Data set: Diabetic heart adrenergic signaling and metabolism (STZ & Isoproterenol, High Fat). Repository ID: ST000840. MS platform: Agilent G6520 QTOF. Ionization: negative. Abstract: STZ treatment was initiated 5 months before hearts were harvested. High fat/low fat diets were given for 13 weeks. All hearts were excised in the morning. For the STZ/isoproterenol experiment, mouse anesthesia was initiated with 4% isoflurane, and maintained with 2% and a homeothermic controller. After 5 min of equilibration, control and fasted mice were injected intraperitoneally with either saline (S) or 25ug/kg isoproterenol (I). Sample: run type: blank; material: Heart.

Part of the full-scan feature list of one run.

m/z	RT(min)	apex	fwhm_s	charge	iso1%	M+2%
345.089	5.96	6.4e2	7	-	-	-
312.908	5.96	5.8e2	56	-	-	-
744.555	5.98	9.6e2	162	1	58	-
275.107	6.00	9.6e2	77	-	-	-
407.163	6.00	5.8e2	7	-	-	-
845.653	6.00	5.5e2	25	-	-	-
230.985	6.01	7.8e2	20	-	-	-
208.071	6.03	1.2e3	105	-	-	-
285.098	6.03	1.1e3	11	-	-	-
160.842	6.03	5.6e2	29	-	-	-
422.232	6.05	9.0e2	28	-	-	-
480.972	6.05	6.2e2	19	-	-	-
193.054	6.06	7.0e2	86	-	-	-
195.810	6.06	6.2e2	31	-	-	-
603.961	6.08	7.7e2	59	-	-	-
256.235	6.10	8.4e2	10	-	-	-
198.954	6.10	7.9e2	28	-	-	-
820.615	6.11	5.3e2	14	-	-	-
284.267	6.15	5.9e2	19	-	-	-
289.062	6.16	1.1e3	15	-	-	-
249.037	6.16	6.3e2	8	-	-	-
241.218	6.16	6.2e2	37	-	-	-
290.061	6.18	6.6e2	9	-	-	-
785.655	6.18	5.9e2	48	-	-	-
725.520	6.18	5.3e2	10	-	-	-
233.042	6.20	9.6e2	44	-	-	-
613.900	6.20	6.7e2	68	-	-	-
280.985	6.21	6.8e2	43	-	-	-
329.288	6.21	5.7e2	22	-	-	-
710.944	6.21	5.6e2	97	-	-	-
227.199	6.23	6.1e2	35	-	-	-
135.896	6.25	5.4e2	74	-	-	-
330.921	6.26	6.5e2	36	-	-	-
836.648	6.28	1.3e3	196	-	-	-
256.237	6.28	7.7e2	37	-	-	-
284.270	6.28	7.3e2	15	-	-	-
389.308	6.28	6.8e2	33	-	-	-
392.291	6.30	1.0e3	55	-	-	-
407.158	6.30	6.6e2	20	-	-	-
422.226	6.33	8.4e2	15	-	-	-
